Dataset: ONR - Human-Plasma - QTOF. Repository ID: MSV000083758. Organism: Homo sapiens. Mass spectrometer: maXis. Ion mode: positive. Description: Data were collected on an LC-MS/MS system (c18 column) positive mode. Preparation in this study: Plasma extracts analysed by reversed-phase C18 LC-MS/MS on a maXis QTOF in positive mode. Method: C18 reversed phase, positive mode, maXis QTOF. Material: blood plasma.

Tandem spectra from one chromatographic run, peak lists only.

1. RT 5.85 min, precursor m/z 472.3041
98.0186[19]
397.2730[20]
454.2917[117]
455.2959[29]
472.3040[999]

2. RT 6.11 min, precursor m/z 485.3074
273.1857[44]
483.2944[188]
485.3084[999]

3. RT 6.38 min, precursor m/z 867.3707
437.1961[54]
438.1939[26]
453.1678[999]
454.1692[207]
455.1685[168]
456.1655[27]

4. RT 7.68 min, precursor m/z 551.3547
185.1305[41]
549.3686[48]
551.3571[999]

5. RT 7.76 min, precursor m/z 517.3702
343.2237[40]
446.2324[104]
447.2441[33]
517.3713[999]

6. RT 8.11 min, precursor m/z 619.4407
247.9335[24]
269.9379[34]
287.9485[31]
289.9420[63]
290.9306[39]
291.9400[41]
292.9259[27]
311.9464[37]
329.9594[23]
331.9530[110]
351.9565[77]
352.9462[32]
373.9654[26]
393.9709[135]
396.9474[22]
411.9767[25]
413.9734[79]
415.9733[103]
455.9861[152]
457.9853[53]
475.9931[183]
477.9892[316]
478.9919[27]
495.9978[25]
540.0052[649]
541.0082[50]
558.0175[257]
619.4403[999]

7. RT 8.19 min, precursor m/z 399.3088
217.1018[31]
311.2943[142]
312.2956[27]
343.2166[26]
399.3082[999]

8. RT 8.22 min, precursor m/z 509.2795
135.0012[17]
135.1183[17]
159.1181[20]
339.2500[127]
340.2516[36]
451.2987[17]
453.2158[121]
454.2278[22]
506.3445[16]
507.3627[190]
509.2800[999]

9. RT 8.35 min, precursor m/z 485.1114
97.0640[46]
97.1006[32]
111.0806[25]
135.1138[88]
141.1263[27]
149.1274[33]
153.1246[97]
161.1311[24]
171.1358[50]
263.0450[235]
264.0455[29]
319.1086[637]
320.1120[152]
337.1184[33]
375.1717[999]
376.1737[115]
393.1783[26]
431.2304[107]
451.3008[38]
485.1110[184]

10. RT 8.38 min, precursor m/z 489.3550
83.0448[33]
95.0864[34]
107.0855[41]
135.1174[121]
147.1177[41]
153.1249[236]
158.9678[33]
161.1336[35]
169.0997[35]
171.1412[77]
175.1461[33]
209.1500[33]
263.0466[378]
263.2370[37]
264.0473[33]
319.1101[654]
320.1103[105]
337.1181[43]
347.2645[33]
375.1720[805]
376.1740[180]
431.2370[92]
451.2960[54]
452.3051[39]
487.1092[65]
487.3410[163]
489.3547[999]

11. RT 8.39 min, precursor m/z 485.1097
135.1134[54]
153.1276[70]
171.1347[53]
172.1408[65]
205.0792[45]
231.0951[59]
263.0475[313]
319.1085[433]
320.1142[98]
375.1728[999]
376.1719[134]
431.2316[76]
451.2893[55]
483.3200[45]

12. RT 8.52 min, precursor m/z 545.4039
80.9471[29]
361.2342[37]
509.3221[39]
511.3321[67]
543.4046[67]
545.4033[999]

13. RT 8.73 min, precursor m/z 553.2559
298.3498[41]
419.1842[53]
550.6295[999]
551.6324[483]
553.2560[863]

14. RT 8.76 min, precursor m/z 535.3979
95.0869[59]
107.0862[42]
139.1118[63]
151.1440[38]
199.1152[42]
247.1725[40]
251.1995[36]
277.2122[45]
295.2267[43]
319.2253[43]
339.2508[999]
340.2574[133]
341.2523[47]
373.2687[46]
481.3606[44]
499.3350[71]
532.3644[68]
533.3074[61]
533.3768[208]
535.3964[367]

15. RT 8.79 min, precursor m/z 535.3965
81.0702[36]
83.0848[35]
119.0855[32]
123.1161[35]
133.0987[34]
145.1008[37]
165.1634[34]
219.1353[69]
283.1861[99]
339.2502[999]
340.2529[235]
341.2541[43]
355.2623[49]
499.3408[42]
501.3912[41]
533.3812[193]
535.3962[379]

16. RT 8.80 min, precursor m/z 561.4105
221.0738[54]
281.2987[50]
282.2800[162]
283.2855[52]
299.2997[61]
310.3149[191]
337.2524[57]
339.2526[79]
522.3217[52]
523.3421[56]
543.3954[46]
545.4178[48]
559.3976[656]
561.4115[999]

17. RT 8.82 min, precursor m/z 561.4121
95.0834[37]
207.1019[42]
281.2954[58]
282.2765[192]
309.3312[40]
310.3105[260]
311.3120[35]
337.2281[97]
338.2328[43]
339.2461[88]
361.2359[90]
543.4137[57]
545.4217[59]
559.3997[322]
561.4142[999]

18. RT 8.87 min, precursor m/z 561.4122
282.2824[118]
299.3050[45]
309.3292[29]
310.3074[86]
337.2404[39]
339.2501[51]
361.2301[38]
543.3999[27]
559.3472[36]
559.3966[375]
559.5167[36]
561.4111[999]

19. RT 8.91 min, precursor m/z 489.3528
81.0707[60]
93.0693[43]
109.0973[43]
117.9995[53]
137.0560[46]
195.0973[43]
205.0839[56]
211.0699[382]
211.1285[56]
212.0809[66]
237.1426[44]
245.1487[87]
263.1648[48]
267.1317[81]
268.1397[824]
269.1461[244]
271.1147[41]
300.1286[88]
319.1198[42]
321.2401[76]
443.3619[40]
473.3634[49]
487.3413[411]
489.3552[999]

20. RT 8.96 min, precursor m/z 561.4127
281.1710[16]
282.2788[16]
283.1879[16]
301.2115[84]
302.2141[88]
303.2167[9]
310.3089[17]
337.2342[37]
338.2363[5]
339.2477[12]
543.4028[19]
544.4026[9]
558.3858[12]
559.3381[7]
559.4010[60]
559.5179[6]
561.4117[999]

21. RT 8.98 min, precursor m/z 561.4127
123.0420[9]
135.1172[7]
139.0749[7]
140.0654[15]
197.0755[7]
279.1515[7]
281.1715[28]
282.2792[35]
283.1876[57]
301.2162[13]
302.2126[12]
309.3232[8]
310.3096[31]
327.3359[9]
337.2337[25]
339.2513[57]
340.2542[13]
529.3193[7]
543.4009[17]
544.4091[17]
545.3698[11]
558.3841[11]
559.1301[44]
559.2878[18]
559.3397[7]
559.4023[140]
559.5153[7]
561.4121[999]

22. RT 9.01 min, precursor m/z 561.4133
181.0850[19]
281.1716[59]
282.2779[134]
283.1855[120]
299.3082[32]
309.3231[34]
310.3110[178]
311.3177[26]
327.3423[22]
339.2477[116]
340.2562[21]
503.2990[20]
525.3647[20]
544.4136[21]
558.4598[20]
559.1324[695]
559.3969[383]
559.5170[20]
561.4130[999]

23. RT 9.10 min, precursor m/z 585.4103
227.1309[20]
361.2317[999]
362.2327[171]
363.2375[51]
567.4045[20]
583.3869[36]
585.4095[109]

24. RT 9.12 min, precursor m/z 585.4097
99.0420[52]
140.0662[50]
141.0552[56]
269.1476[57]
361.2337[999]
362.2410[115]
582.3669[47]
583.3160[46]
583.3852[90]
585.4112[268]

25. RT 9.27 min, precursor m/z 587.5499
195.0965[20]
197.0839[18]
287.1594[90]
305.1684[51]
315.2250[28]
339.2534[24]
351.2178[16]
361.2330[222]
362.2361[36]
529.3102[19]
567.4050[57]
584.5451[22]
585.4075[80]
585.5374[20]
587.5497[999]

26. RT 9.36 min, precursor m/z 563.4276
196.8644[49]
279.1344[71]
281.2939[267]
282.2779[945]
283.1839[173]
283.2818[107]
299.3061[343]
309.3257[237]
310.3107[999]
311.3134[178]
327.3371[267]
337.2348[63]
339.2479[211]
340.2519[61]
560.3889[74]
560.5285[56]
561.3602[70]
561.4101[162]
561.4883[45]
563.4284[979]

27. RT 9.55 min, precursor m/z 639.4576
140.0685[8]
217.0810[7]
283.2617[27]
311.2949[17]
323.1949[7]
325.2097[6]
329.2391[6]
339.1920[8]
341.2051[10]
357.2009[19]
359.2166[122]
360.2204[27]
361.2314[124]
362.2344[29]
363.2354[8]
619.4317[8]
621.4473[31]
622.4438[14]
623.4484[9]
636.4275[12]
636.4863[10]
637.4414[135]
639.4568[999]

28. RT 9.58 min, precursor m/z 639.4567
123.0403[32]
184.8888[37]
197.0745[64]
209.0774[29]
221.0800[32]
237.1066[44]
255.1225[39]
267.1199[30]
283.2636[309]
284.2681[38]
311.2953[198]
312.2964[45]
359.2119[111]
360.2108[36]
361.2321[243]
362.2366[40]
621.4434[59]
622.4471[34]
636.1428[220]
636.4131[38]
636.4601[26]
637.1495[259]
637.4395[69]
639.4562[999]

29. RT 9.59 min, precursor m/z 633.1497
123.0391[12]
137.0551[12]
149.0457[16]
223.0610[26]
225.0527[25]
227.0514[10]
281.0494[10]
283.2604[10]
285.0058[13]
286.0117[11]
287.0068[20]
299.0669[10]
301.0581[19]
311.1473[9]
311.2932[10]
325.1553[10]
329.2404[15]
355.0732[32]
356.0724[38]
357.0692[25]
358.0593[11]
361.0249[19]
385.1835[9]
615.4619[12]
630.4565[13]
631.3528[19]
631.4586[34]
633.1493[999]

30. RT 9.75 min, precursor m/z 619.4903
184.8874[25]
269.9355[24]
289.9398[20]
331.9521[36]
335.2238[20]
336.2252[21]
337.2346[290]
338.2416[67]
339.2507[407]
340.2523[73]
351.9636[21]
353.9578[25]
373.9623[20]
391.9682[21]
393.9691[91]
395.9580[23]
413.9765[51]
415.9709[56]
455.9860[89]
457.9790[35]
475.9931[91]
477.9884[217]
540.0067[436]
541.0132[44]
558.0149[134]
616.4622[32]
617.4744[677]
619.4899[999]

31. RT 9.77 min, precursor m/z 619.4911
125.9918[47]
269.9341[19]
274.9304[25]
289.9405[25]
290.9258[19]
291.9341[19]
292.9206[18]
331.9552[75]
337.2350[226]
338.2373[32]
339.2507[288]
340.2520[74]
349.9653[21]
351.9576[30]
393.9679[77]
413.9796[78]
415.9724[65]
455.9895[108]
457.9829[50]
475.9940[100]
477.9874[186]
540.0061[518]
541.0037[29]
558.0172[137]
559.0101[21]
616.4622[29]
617.4738[717]
619.4911[999]

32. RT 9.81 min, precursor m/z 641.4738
123.0398[38]
173.0814[46]
184.8869[62]
253.0996[38]
283.2630[145]
311.2947[188]
325.2119[42]
359.2203[95]
360.2202[47]
361.2327[999]
362.2356[331]
605.3754[45]
638.6091[54]
639.4073[83]
639.4584[359]
641.4711[725]

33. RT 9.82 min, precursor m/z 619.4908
125.9923[16]
287.9465[16]
289.9427[21]
290.9250[19]
331.9536[25]
337.2341[88]
338.2378[17]
339.2500[733]
340.2545[155]
351.9583[20]
393.9708[62]
395.9668[18]
413.9751[36]
415.9724[38]
455.9896[51]
457.9786[25]
475.9932[50]
477.9901[116]
540.0049[278]
541.0060[22]
558.0184[86]
617.4753[384]
619.4899[999]

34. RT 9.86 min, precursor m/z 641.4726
181.0812[25]
184.8872[26]
283.2614[66]
311.2971[42]
325.2109[61]
359.2132[67]
361.2320[999]
362.2352[172]
363.2373[31]
638.6135[29]
639.4540[128]
639.6158[23]
641.4726[486]

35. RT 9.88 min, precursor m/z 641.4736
283.2651[54]
311.2957[29]
325.2088[59]
359.2153[34]
361.2318[999]
362.2354[161]
639.4590[63]
641.4723[440]

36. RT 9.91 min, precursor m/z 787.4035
242.8503[20]
339.2504[250]
340.2535[54]
617.4678[75]
618.4714[31]
619.4910[999]
620.4937[385]
621.4970[92]
663.4578[26]
785.5750[22]

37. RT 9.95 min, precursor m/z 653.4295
137.0566[53]
181.0494[44]
197.0768[45]
325.1626[49]
371.1698[109]
373.1861[339]
374.1919[104]
375.1801[71]
388.1954[61]
389.1860[163]
390.1863[100]
391.1969[999]
392.1980[141]
393.1957[232]
394.1901[60]
457.3670[52]
619.4258[76]
620.4357[46]
621.4518[72]
651.3544[85]
651.4214[69]
653.4240[90]

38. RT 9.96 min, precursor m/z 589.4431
80.9501[74]
182.8918[53]
184.8886[138]
279.0928[55]
337.2375[197]
405.3853[52]
587.4614[77]
587.5552[468]
589.4390[999]

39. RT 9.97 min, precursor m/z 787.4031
284.8101[38]
337.2328[40]
339.2494[194]
340.2436[35]
617.4713[116]
619.4901[999]
620.4932[496]
621.4932[122]
622.4924[57]

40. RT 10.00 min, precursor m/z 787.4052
284.8093[94]
339.2529[249]
340.2511[92]
617.4727[55]
619.4222[47]
619.4920[999]
620.4951[528]
621.4993[67]
663.4532[43]

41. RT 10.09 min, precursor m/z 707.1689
73.0480[14]
223.0627[19]
224.0632[14]
225.0627[12]
227.0409[10]
281.0518[7]
282.0489[10]
285.0090[15]
286.0091[13]
288.0058[8]
299.0619[15]
300.0616[16]
301.0582[7]
341.0226[9]
342.0120[10]
343.0147[8]
355.0691[21]
356.0691[28]
357.0646[58]
359.0254[14]
360.0314[7]
361.0278[10]
373.1026[11]
431.0837[12]
432.0857[12]
705.4593[7]
705.5204[8]
707.1679[999]

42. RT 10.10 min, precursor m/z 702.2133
73.0458[147]
149.0478[121]
184.8857[76]
223.0642[550]
225.0415[174]
267.0003[100]
281.0532[214]
285.0083[224]
286.0083[94]
297.0807[101]
299.0593[380]
300.0631[117]
341.0161[178]
342.0179[115]
355.0703[999]
356.0716[446]
357.0656[152]
359.0265[411]
360.0235[145]
361.0287[73]
371.0982[284]
372.0995[124]
373.0887[77]
429.0868[253]
430.0920[124]
643.4248[113]
663.4557[182]
664.4504[110]

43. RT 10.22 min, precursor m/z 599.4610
95.0835[65]
141.1299[78]
184.8873[76]
209.0763[71]
255.1229[59]
281.2502[81]
318.2140[55]
597.3144[107]
597.4474[62]
599.4667[999]

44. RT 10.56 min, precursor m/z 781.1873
123.0398[15]
223.0626[50]
224.0654[15]
267.0027[18]
281.0544[20]
282.8183[12]
283.0478[16]
284.8112[22]
285.0082[19]
297.0928[15]
299.0614[44]
300.0576[27]
301.0610[19]
342.7723[17]
343.0237[14]
355.0692[61]
356.0694[52]
357.0671[59]
358.0694[29]
359.0281[28]
360.0288[19]
361.0245[24]
371.1015[23]
372.1006[17]
373.1041[20]
429.0933[18]
431.0890[37]
781.1879[999]

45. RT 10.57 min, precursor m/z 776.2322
73.0485[93]
149.0436[168]
167.0529[74]
223.0637[343]
224.0648[85]
225.0422[97]
266.9998[84]
281.0495[177]
285.0086[253]
287.0108[51]
297.0820[119]
299.0614[312]
300.0591[81]
301.0512[49]
341.0172[162]
342.0157[71]
355.0692[999]
356.0701[391]
357.0668[241]
359.0267[278]
360.0283[87]
371.1002[399]
372.1035[167]
373.0837[69]
415.0419[60]
417.0338[56]
429.0880[303]
430.0940[62]

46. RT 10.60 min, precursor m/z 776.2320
73.0461[96]
80.9455[74]
123.0386[88]
209.0822[118]
221.0812[99]
223.0633[326]
223.0945[77]
266.9997[155]
281.0517[296]
284.8163[89]
285.0097[230]
297.0829[123]
299.0600[437]
300.0648[162]
341.0217[199]
342.0160[111]
355.0173[84]
355.0707[999]
356.0671[483]
357.0712[233]
358.0645[87]
359.0309[453]
360.0322[145]
371.1019[457]
372.1029[74]
429.0841[483]
430.0851[117]
445.1132[164]

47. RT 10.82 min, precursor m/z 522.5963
179.0695[42]
190.9003[66]
209.0771[93]
253.1419[42]
265.1073[51]
298.3448[56]
463.2740[51]
519.3456[117]
520.3657[46]
522.5992[999]

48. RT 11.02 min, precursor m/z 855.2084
190.8999[39]
223.0636[81]
239.0943[34]
267.0006[31]
281.0489[49]
282.0473[31]
285.0097[70]
287.0122[33]
298.0799[30]
299.0672[122]
300.0591[77]
341.0156[41]
342.0156[31]
355.0688[223]
356.0714[277]
357.0705[168]
358.0655[51]
359.0288[79]
359.0645[37]
360.0308[65]
361.0224[71]
371.0986[72]
372.1011[85]
373.1008[76]
429.0830[70]
430.0903[58]
447.1158[43]
855.2055[999]

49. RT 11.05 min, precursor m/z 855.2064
73.0468[36]
190.8997[76]
223.0623[80]
225.0447[31]
225.0634[32]
226.0510[30]
237.1083[29]
266.9985[29]
281.0505[40]
285.0089[90]
286.0122[46]
287.0068[35]
299.0626[92]
300.0624[56]
301.0573[55]
341.0190[112]
343.0188[30]
355.0700[261]
356.0680[215]
357.0677[187]
358.0699[44]
359.0221[41]
361.0295[72]
371.1025[73]
372.1041[52]
429.0890[48]
431.0852[43]
855.2079[999]

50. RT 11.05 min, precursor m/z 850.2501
73.0459[68]
167.0545[47]
222.0863[50]
223.0609[222]
225.0422[64]
239.0929[72]
266.9984[124]
281.0532[139]
285.0107[161]
297.0803[123]
299.0605[294]
300.0623[67]
341.0151[132]
342.0172[77]
355.0700[999]
356.0705[283]
357.0678[184]
359.0268[238]
361.0289[107]
371.1025[490]
372.0990[106]
373.1018[60]
415.0335[43]
429.0883[266]
430.0863[69]
431.0887[64]
445.1186[194]
446.1190[49]

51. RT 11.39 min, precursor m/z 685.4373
82.9449[89]
123.0408[172]
137.0559[87]
194.0909[68]
197.0749[64]
295.1564[58]
296.1549[54]
351.1760[65]
569.3740[56]
683.4307[127]
683.5800[65]
685.4340[999]
